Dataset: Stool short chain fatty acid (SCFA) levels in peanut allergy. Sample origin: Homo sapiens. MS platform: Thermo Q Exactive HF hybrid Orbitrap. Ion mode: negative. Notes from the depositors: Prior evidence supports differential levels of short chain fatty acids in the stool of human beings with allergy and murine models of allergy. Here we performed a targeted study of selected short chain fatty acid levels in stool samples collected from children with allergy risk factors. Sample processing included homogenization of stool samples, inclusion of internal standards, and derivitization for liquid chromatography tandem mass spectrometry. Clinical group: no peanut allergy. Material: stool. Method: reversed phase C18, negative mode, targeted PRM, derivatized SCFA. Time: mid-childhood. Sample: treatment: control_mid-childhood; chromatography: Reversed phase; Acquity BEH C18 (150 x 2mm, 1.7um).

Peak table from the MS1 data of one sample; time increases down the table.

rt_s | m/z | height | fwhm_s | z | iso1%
241 | 154.989 | 2.5e4 | 42 | - | -
241 | 173.117 | 1.5e4 | 1 | - | -
241 | 157.086 | 1.1e4 | 1 | - | -
241 | 243.196 | 8.1e3 | 3 | - | -
241 | 179.034 | 8.0e3 | 1 | - | -
241 | 169.086 | 7.4e3 | 1 | - | -
241 | 159.102 | 2.6e4 | 3 | - | -
241 | 163.039 | 1.5e4 | 1 | - | -
241 | 186.113 | 1.5e4 | 5 | - | -
241 | 185.081 | 1.4e4 | 18 | - | -
241 | 163.014 | 1.1e4 | 1 | - | -
241 | 181.071 | 1.1e4 | 1 | - | -
241 | 160.039 | 8.3e3 | 1 | - | -
241 | 257.103 | 7.8e3 | 1 | - | -
242 | 189.087 | 2.1e4 | 7 | - | -
242 | 164.034 | 1.5e4 | 3 | - | -
242 | 279.110 | 8.3e3 | 3 | - | -
242 | 332.860 | 2.4e4 | 4 | - | -
242 | 394.817 | 1.7e4 | 2 | - | -
242 | 230.882 | 1.5e4 | 3 | - | -
243 | 343.893 | 2.8e4 | 5 | - | -
243 | 294.830 | 2.8e4 | 2 | - | -
243 | 332.869 | 2.6e4 | 3 | - | -
243 | 280.825 | 2.3e4 | 4 | - | -
243 | 417.855 | 2.1e4 | 3 | - | -
243 | 408.823 | 2.1e4 | 3 | - | -
243 | 324.908 | 2.1e4 | 4 | - | -
243 | 194.905 | 1.9e4 | 3 | - | -
243 | 268.868 | 1.8e4 | 10 | - | -
243 | 259.916 | 1.7e4 | 2 | - | -
243 | 376.885 | 1.6e4 | 2 | - | -
243 | 335.862 | 1.4e4 | 3 | - | -
243 | 412.854 | 1.4e4 | 3 | - | -
243 | 349.867 | 1.3e4 | 2 | - | -
243 | 462.805 | 1.3e4 | 2 | - | -
243 | 237.888 | 2.8e4 | 9 | - | -
243 | 242.874 | 2.6e4 | 6 | - | -
243 | 305.860 | 2.5e4 | 4 | - | -
243 | 348.812 | 2.5e4 | 3 | - | -
243 | 264.859 | 2.4e4 | 4 | - | -
243 | 365.814 | 2.2e4 | 4 | - | -
243 | 181.899 | 2.2e4 | 4 | - | -
243 | 310.864 | 2.1e4 | 3 | - | -
243 | 319.809 | 1.7e4 | 5 | - | -
243 | 288.859 | 1.5e4 | 2 | - | -
243 | 206.839 | 1.5e4 | 28 | - | -
243 | 453.821 | 1.5e4 | 3 | - | -
243 | 161.913 | 1.5e4 | 2 | - | -
243 | 242.890 | 1.5e4 | 3 | - | -
243 | 385.833 | 1.2e4 | 3 | - | -
243 | 333.864 | 1.0e4 | 3 | - | -
243 | 230.908 | 9.9e3 | 2 | - | -
244 | 332.847 | 2.8e4 | 3 | - | -
244 | 229.937 | 2.7e4 | 8 | - | -
244 | 367.906 | 2.5e4 | 12 | - | -
244 | 224.861 | 2.2e4 | 5 | - | -
244 | 325.844 | 2.1e4 | 3 | - | -
244 | 193.926 | 2.1e4 | 11 | - | -
244 | 388.841 | 2.0e4 | 3 | - | -
244 | 200.880 | 1.8e4 | 8 | - | -
244 | 221.842 | 1.7e4 | 29 | - | -
244 | 182.921 | 1.7e4 | 3 | - | -
244 | 220.849 | 1.6e4 | 2 | - | -
244 | 373.848 | 1.6e4 | 2 | - | -
244 | 259.856 | 1.6e4 | 5 | - | -
244 | 437.814 | 1.5e4 | 3 | - | -
244 | 233.856 | 1.5e4 | 2 | - | -
244 | 281.914 | 1.4e4 | 7 | - | -
244 | 236.857 | 1.3e4 | 2 | - | -
244 | 388.800 | 1.3e4 | 4 | - | -
244 | 357.838 | 1.3e4 | 2 | - | -
244 | 237.897 | 2.9e4 | 7 | - | -
244 | 251.822 | 2.2e4 | 5 | - | -
244 | 244.900 | 2.0e4 | 8 | - | -
244 | 333.894 | 1.9e4 | 10 | - | -
244 | 200.889 | 1.9e4 | 8 | - | -
244 | 379.820 | 1.9e4 | 5 | - | -
245 | 342.855 | 2.7e4 | 4 | - | -
245 | 251.863 | 2.1e4 | 10 | - | -
245 | 174.925 | 2.0e4 | 6 | - | -
245 | 155.865 | 1.9e4 | 6 | - | -
245 | 334.869 | 1.7e4 | 10 | - | -
245 | 312.888 | 1.7e4 | 5 | - | -
245 | 204.936 | 1.6e4 | 7 | - | -
245 | 247.890 | 1.6e4 | 16 | - | -
245 | 369.811 | 1.4e4 | 2 | - | -
245 | 354.828 | 1.1e4 | 3 | - | -
245 | 175.886 | 1.1e4 | 3 | - | -
245 | 179.902 | 2.8e4 | 14 | - | -
245 | 320.871 | 2.6e4 | 13 | - | -
245 | 253.860 | 2.5e4 | 6 | - | -
245 | 211.914 | 2.3e4 | 9 | - | -
245 | 264.909 | 2.3e4 | 10 | - | -
245 | 312.858 | 2.2e4 | 12 | - | -
245 | 323.872 | 2.0e4 | 6 | - | -
245 | 311.833 | 1.8e4 | 6 | - | -
245 | 346.867 | 1.7e4 | 7 | - | -
245 | 408.847 | 1.5e4 | 4 | - | -
245 | 305.885 | 1.5e4 | 8 | - | -
245 | 195.924 | 1.3e4 | 8 | - | -
245 | 338.830 | 1.2e4 | 4 | - | -
245 | 339.911 | 2.9e4 | 6 | - | -
245 | 209.935 | 2.7e4 | 19 | - | -
245 | 379.839 | 2.2e4 | 7 | - | -
245 | 306.859 | 2.1e4 | 10 | - | -
245 | 219.949 | 1.9e4 | 4 | - | -
245 | 430.862 | 1.9e4 | 15 | - | -
245 | 300.919 | 1.9e4 | 14 | - | -
245 | 254.880 | 1.7e4 | 16 | - | -
245 | 150.933 | 1.6e4 | 7 | - | -
245 | 188.887 | 1.6e4 | 26 | - | -
245 | 423.849 | 1.4e4 | 3 | - | -
245 | 447.827 | 1.4e4 | 4 | - | -
245 | 240.858 | 1.2e4 | 3 | - | -
246 | 184.896 | 2.8e4 | 8 | - | -
246 | 386.862 | 2.1e4 | 17 | - | -
246 | 152.924 | 2.0e4 | 15 | - | -
246 | 164.897 | 1.9e4 | 4 | - | -
246 | 213.887 | 1.9e4 | 22 | - | -
246 | 345.894 | 1.8e4 | 14 | - | -
246 | 301.824 | 1.5e4 | 3 | - | -
246 | 337.862 | 1.1e4 | 3 | - | -
246 | 337.889 | 2.1e4 | 21 | - | -
246 | 172.870 | 1.6e4 | 10 | - | -
246 | 326.879 | 1.5e4 | 5 | - | -
246 | 218.970 | 1.2e4 | 4 | - | -
246 | 458.862 | 2.3e4 | 11 | - | -
246 | 235.990 | 1.7e4 | 17 | - | -
246 | 357.857 | 1.7e4 | 8 | - | -
246 | 367.815 | 1.7e4 | 8 | - | -
246 | 269.906 | 1.5e4 | 9 | - | -
246 | 243.926 | 1.2e4 | 4 | - | -
246 | 418.846 | 1.2e4 | 6 | - | -
246 | 172.829 | 1.2e4 | 3 | - | -
246 | 153.867 | 2.6e4 | 6 | - | -
246 | 420.859 | 2.4e4 | 15 | - | -
246 | 398.886 | 2.4e4 | 15 | - | -
246 | 266.882 | 2.2e4 | 8 | - | -
246 | 325.906 | 2.1e4 | 12 | - | -
246 | 426.807 | 2.1e4 | 15 | - | -
246 | 195.906 | 1.8e4 | 13 | - | -
246 | 279.902 | 1.5e4 | 7 | - | -
246 | 387.834 | 1.5e4 | 5 | - | -
246 | 334.860 | 1.5e4 | 12 | - | -
246 | 184.889 | 1.4e4 | 6 | - | -
246 | 274.859 | 1.4e4 | 4 | - | -
246 | 188.865 | 1.4e4 | 5 | - | -
246 | 287.916 | 1.3e4 | 3 | - | -
246 | 223.091 | 1.2e4 | 2 | - | -
246 | 380.845 | 1.2e4 | 8 | - | -
246 | 305.875 | 1.1e4 | 5 | - | -
247 | 167.836 | 2.9e4 | 38 | - | -
247 | 392.869 | 2.6e4 | 23 | - | -
247 | 325.862 | 2.1e4 | 22 | - | -
247 | 369.860 | 1.5e4 | 39 | - | -
247 | 460.857 | 1.4e4 | 8 | - | -
247 | 216.869 | 1.3e4 | 5 | - | -
247 | 195.060 | 1.2e4 | 3 | - | -
247 | 266.873 | 2.5e4 | 7 | - | -
247 | 265.910 | 2.4e4 | 11 | - | -
247 | 366.869 | 2.2e4 | 10 | - | -
247 | 299.991 | 2.2e4 | 5 | - | -
247 | 159.102 | 1.3e4 | 38 | - | -
247 | 282.953 | 1.2e4 | 3 | - | -
247 | 307.890 | 2.9e4 | 23 | - | -
247 | 186.892 | 1.9e4 | 11 | - | -
247 | 264.914 | 1.2e4 | 6 | - | -
247 | 369.843 | 1.2e4 | 4 | - | -
247 | 188.856 | 1.1e4 | 4 | - | -
247 | 161.849 | 1.1e4 | 1 | - | -
247 | 202.960 | 1.0e4 | 2 | - | -
247 | 191.867 | 1.0e4 | 2 | - | -
248 | 181.931 | 2.0e4 | 20 | - | -
248 | 278.853 | 1.3e4 | 9 | - | -
248 | 492.805 | 1.5e4 | 6 | - | -
248 | 169.906 | 1.3e4 | 8 | - | -
248 | 358.810 | 1.2e4 | 2 | - | -
248 | 208.836 | 1.6e4 | 27 | - | -
249 | 352.872 | 2.7e4 | 16 | - | -
249 | 233.999 | 1.4e4 | 3 | - | -
249 | 371.850 | 1.2e4 | 3 | - | -
249 | 443.865 | 2.7e4 | 52 | - | -
249 | 464.878 | 1.8e4 | 16 | - | -
249 | 321.942 | 1.7e4 | 16 | - | -
249 | 333.877 | 1.6e4 | 21 | - | -
249 | 319.889 | 1.3e4 | 10 | - | -
249 | 283.913 | 2.8e4 | 41 | - | -
249 | 286.908 | 2.4e4 | 26 | - | -
249 | 410.812 | 2.4e4 | 24 | - | -
249 | 237.897 | 2.3e4 | 5 | - | -
249 | 384.884 | 1.3e4 | 3 | - | -
249 | 233.946 | 2.8e4 | 37 | - | -
250 | 365.889 | 2.6e4 | 24 | - | -
250 | 323.900 | 1.8e4 | 23 | - | -
250 | 295.881 | 1.7e4 | 40 | - | -
250 | 433.836 | 1.3e4 | 24 | - | -
250 | 164.034 | 1.0e4 | 2 | - | -
250 | 403.878 | 1.9e4 | 31 | - | -
250 | 345.864 | 1.7e4 | 23 | - | -
250 | 299.841 | 1.6e4 | 26 | - | -
250 | 150.946 | 9.8e3 | 3 | - | -
250 | 226.900 | 1.4e4 | 8 | - | -
250 | 240.924 | 1.3e4 | 2 | - | -
250 | 332.922 | 1.1e4 | 3 | - | -
250 | 333.838 | 1.1e4 | 3 | - | -
250 | 181.016 | 1.0e4 | 5 | - | -
250 | 231.863 | 2.6e4 | 35 | - | -
250 | 163.940 | 2.0e4 | 21 | - | -
250 | 301.934 | 1.3e4 | 4 | - | -
250 | 161.849 | 1.3e4 | 3 | - | -
250 | 202.960 | 1.0e4 | 2 | - | -
251 | 299.850 | 2.5e4 | 23 | - | -
251 | 211.830 | 2.2e4 | 19 | - | -
251 | 437.848 | 1.7e4 | 32 | - | -
251 | 231.871 | 1.5e4 | 4 | - | -
251 | 326.879 | 1.5e4 | 19 | - | -
251 | 358.861 | 1.1e4 | 2 | - | -
251 | 231.853 | 1.8e4 | 21 | - | -
251 | 213.896 | 1.1e4 | 4 | - | -
251 | 387.876 | 9.4e3 | 4 | - | -
251 | 383.851 | 2.2e4 | 29 | - | -
251 | 377.857 | 1.7e4 | 17 | - | -
251 | 405.876 | 1.5e4 | 7 | - | -
251 | 220.923 | 1.3e4 | 3 | - | -
251 | 163.846 | 1.2e4 | 5 | - | -
251 | 282.953 | 1.1e4 | 2 | - | -
251 | 215.886 | 1.0e4 | 4 | - | -
251 | 267.909 | 9.9e3 | 3 | - | -
251 | 279.954 | 1.9e4 | 19 | - | -
251 | 240.126 | 9.0e3 | 3 | - | -
252 | 224.882 | 2.3e4 | 13 | - | -
252 | 267.887 | 2.1e4 | 25 | - | -
252 | 216.889 | 1.4e4 | 47 | - | -
252 | 438.873 | 1.2e4 | 9 | - | -
252 | 259.013 | 1.2e4 | 3 | - | -
252 | 250.964 | 1.2e4 | 8 | - | -
252 | 218.970 | 1.1e4 | 7 | - | -
252 | 185.042 | 1.7e4 | 53 | - | -
252 | 160.912 | 1.5e4 | 43 | - | -
252 | 191.867 | 8.9e3 | 2 | - | -
252 | 223.902 | 2.5e4 | 40 | - | -
252 | 238.889 | 1.8e4 | 64 | - | -
252 | 359.852 | 1.6e4 | 27 | - | -
252 | 166.013 | 1.5e4 | 33 | - | -
252 | 281.854 | 1.4e4 | 26 | - | -
252 | 445.854 | 9.9e3 | 5 | - | -
252 | 171.831 | 9.2e3 | 2 | - | -
253 | 411.893 | 1.9e4 | 25 | - | -
253 | 282.949 | 1.5e4 | 31 | - | -
253 | 346.867 | 1.1e4 | 2 | - | -
253 | 185.915 | 9.8e3 | 4 | - | -
253 | 191.931 | 9.7e3 | 4 | - | -
253 | 388.891 | 2.6e4 | 17 | - | -
253 | 169.833 | 2.5e4 | 19 | - | -
253 | 411.854 | 1.8e4 | 23 | - | -
253 | 207.878 | 1.1e4 | 9 | - | -
253 | 177.905 | 9.7e3 | 3 | - | -
253 | 222.885 | 2.5e4 | 187 | - | -
253 | 242.887 | 1.5e4 | 27 | - | -
253 | 344.822 | 1.3e4 | 4 | - | -
253 | 259.909 | 1.2e4 | 20 | - | -
253 | 417.925 | 1.1e4 | 13 | - | -
254 | 187.097 | 1.2e4 | 23 | - | -
254 | 258.892 | 9.7e3 | 3 | - | -
254 | 269.845 | 8.3e3 | 3 | - | -
254 | 351.901 | 1.6e4 | 37 | - | -
254 | 365.849 | 1.3e4 | 22 | - | -
254 | 273.884 | 8.2e3 | 2 | - | -
254 | 264.928 | 1.8e4 | 27 | - | -
254 | 186.938 | 1.6e4 | 82 | - | -
254 | 171.940 | 1.4e4 | 70 | - | -
254 | 355.855 | 1.4e4 | 10 | - | -
254 | 255.861 | 1.2e4 | 13 | - | -
254 | 255.951 | 1.1e4 | 5 | - | -
254 | 153.867 | 1.1e4 | 2 | - | -
254 | 237.897 | 2.1e4 | 2 | - | -
254 | 369.905 | 1.8e4 | 24 | - | -
254 | 282.880 | 1.7e4 | 20 | - | -
254 | 244.897 | 1.6e4 | 23 | - | -
254 | 200.985 | 1.4e4 | 96 | - | -
254 | 272.880 | 1.4e4 | 53 | - | -
254 | 187.060 | 8.7e3 | 3 | - | -
255 | 291.865 | 2.1e4 | 32 | - | -
255 | 287.906 | 1.7e4 | 44 | - | -
255 | 283.929 | 9.7e3 | 2 | - | -
255 | 214.107 | 9.4e3 | 2 | - | -
255 | 399.919 | 2.0e4 | 35 | - | -
255 | 359.862 | 1.1e4 | 5 | - | -
255 | 371.850 | 1.0e4 | 5 | - | -
255 | 161.849 | 9.0e3 | 3 | - | -
255 | 196.946 | 1.7e4 | 165 | - | -
255 | 235.861 | 1.7e4 | 26 | - | -
255 | 287.916 | 1.3e4 | 6 | - | -
256 | 291.874 | 2.1e4 | 31 | - | -
256 | 214.144 | 1.3e4 | 36 | - | -
256 | 204.956 | 1.3e4 | 13 | - | -
256 | 267.923 | 1.1e4 | 7 | - | -
256 | 283.947 | 9.6e3 | 4 | - | -
256 | 284.886 | 1.8e4 | 27 | - | -
256 | 341.905 | 1.3e4 | 10 | - | -
256 | 202.960 | 1.2e4 | 3 | - | -
256 | 184.889 | 1.2e4 | 13 | - | -
256 | 187.911 | 1.1e4 | 2 | - | -
256 | 269.906 | 1.0e4 | 4 | - | -
256 | 240.924 | 1.0e4 | 15 | - | -
256 | 344.822 | 9.5e3 | 3 | - | -
256 | 168.919 | 8.6e3 | 4 | - | -
256 | 346.802 | 8.0e3 | 2 | - | -
256 | 327.974 | 2.6e4 | 22 | - | -
256 | 183.027 | 1.8e4 | 42 | - | -
256 | 174.996 | 1.7e4 | 3 | - | -
256 | 239.896 | 1.6e4 | 35 | - | -
256 | 226.900 | 1.5e4 | 4 | - | -
256 | 180.929 | 1.3e4 | 18 | - | -
256 | 169.906 | 1.2e4 | 9 | - | -
256 | 220.923 | 1.1e4 | 5 | - | -
256 | 169.050 | 1.0e4 | 5 | - | -
257 | 429.859 | 2.6e4 | 45 | - | -
257 | 319.889 | 1.0e4 | 3 | - | -
257 | 308.890 | 8.9e3 | 3 | - | -
257 | 363.869 | 2.3e4 | 47 | - | -
257 | 159.085 | 1.2e4 | 7 | - | -
257 | 423.843 | 1.1e4 | 21 | - | -
257 | 284.906 | 1.0e4 | 1 | - | -
257 | 178.814 | 9.8e3 | 2 | - | -
257 | 201.076 | 9.3e3 | 2 | - | -
257 | 210.983 | 8.7e3 | 4 | - | -
257 | 312.875 | 7.8e3 | 2 | - | -
258 | 333.838 | 1.0e4 | 5 | - | -
258 | 151.039 | 8.4e3 | 3 | - | -
258 | 216.909 | 1.7e4 | 28 | - | -
258 | 168.835 | 8.5e3 | 2 | - | -
258 | 226.069 | 8.2e3 | 4 | - | -
258 | 360.858 | 1.4e4 | 57 | - | -
258 | 258.892 | 9.4e3 | 3 | - | -
259 | 187.910 | 8.2e3 | 3 | - | -
259 | 237.897 | 1.6e4 | 2 | - | -
259 | 222.919 | 8.1e3 | 2 | - | -
259 | 174.996 | 1.1e4 | 4 | - | -
259 | 284.089 | 9.7e3 | 2 | - | -
259 | 191.931 | 9.7e3 | 3 | - | -
259 | 171.019 | 1.4e4 | 3 | - | -
259 | 226.900 | 1.2e4 | 2 | - | -
259 | 356.924 | 1.2e4 | 8 | - | -
259 | 207.877 | 9.9e3 | 8 | - | -
260 | 208.982 | 1.1e4 | 3 | - | -
260 | 214.883 | 1.0e4 | 3 | - | -
260 | 373.905 | 9.9e3 | 11 | - | -
260 | 334.880 | 9.9e3 | 2 | - | -
260 | 168.946 | 9.7e3 | 6 | - | -
260 | 254.905 | 9.3e3 | 2 | - | -
260 | 320.903 | 2.1e4 | 54 | - | -
260 | 202.960 | 1.1e4 | 10 | - | -
260 | 172.870 | 8.3e3 | 4 | - | -
260 | 265.927 | 1.6e4 | 56 | - | -
260 | 405.876 | 1.4e4 | 19 | - | -
260 | 355.893 | 1.1e4 | 10 | - | -
260 | 379.921 | 1.1e4 | 5 | - | -
260 | 250.915 | 1.0e4 | 2 | - | -
260 | 431.856 | 8.6e3 | 1 | - | -
261 | 341.905 | 1.2e4 | 36 | - | -
261 | 204.966 | 1.0e4 | 7 | - | -
261 | 155.873 | 8.7e3 | 2 | - | -
261 | 393.849 | 8.4e3 | 6 | - | -
261 | 222.906 | 2.3e4 | 65 | - | -
261 | 174.914 | 1.7e4 | 25 | - | -
261 | 237.897 | 1.4e4 | 4 | - | -
261 | 243.956 | 1.0e4 | 9 | - | -
261 | 451.838 | 1.0e4 | 2 | - | -
261 | 186.911 | 1.0e4 | 7 | - | -
261 | 390.901 | 8.8e3 | 5 | - | -
261 | 319.983 | 8.6e3 | 5 | - | -
261 | 244.888 | 2.5e4 | 71 | - | -
261 | 460.857 | 1.2e4 | 14 | - | -
261 | 284.906 | 1.1e4 | 13 | - | -
261 | 385.880 | 9.9e3 | 2 | - | -
261 | 251.863 | 8.2e3 | 9 | - | -
261 | 272.079 | 8.1e3 | 2 | - | -
262 | 226.899 | 1.0e4 | 2 | - | -
262 | 371.850 | 9.5e3 | 3 | - | -
262 | 163.846 | 9.3e3 | 4 | - | -
262 | 364.877 | 9.1e3 | 2 | - | -
262 | 269.906 | 1.2e4 | 20 | - | -
262 | 168.919 | 9.3e3 | 5 | - | -
262 | 249.918 | 1.6e4 | 32 | - | -
262 | 292.986 | 1.3e4 | 46 | - | -
262 | 177.905 | 1.1e4 | 8 | - | -
262 | 193.926 | 9.4e3 | 6 | - | -
263 | 168.948 | 8.2e3 | 2 | - | -
263 | 181.071 | 8.0e3 | 2 | - | -
263 | 215.926 | 2.8e4 | 64 | - | -
263 | 199.058 | 2.8e4 | 60 | - | -
263 | 384.893 | 1.4e4 | 39 | - | -
263 | 387.875 | 1.0e4 | 5 | - | -
263 | 233.860 | 9.0e3 | 5 | - | -
263 | 214.883 | 7.7e3 | 2 | - | -
263 | 223.917 | 7.3e3 | 3 | - | -
264 | 249.904 | 2.0e4 | 166 | - | -
264 | 224.912 | 2.0e4 | 71 | - | -
264 | 438.873 | 1.2e4 | 11 | - | -
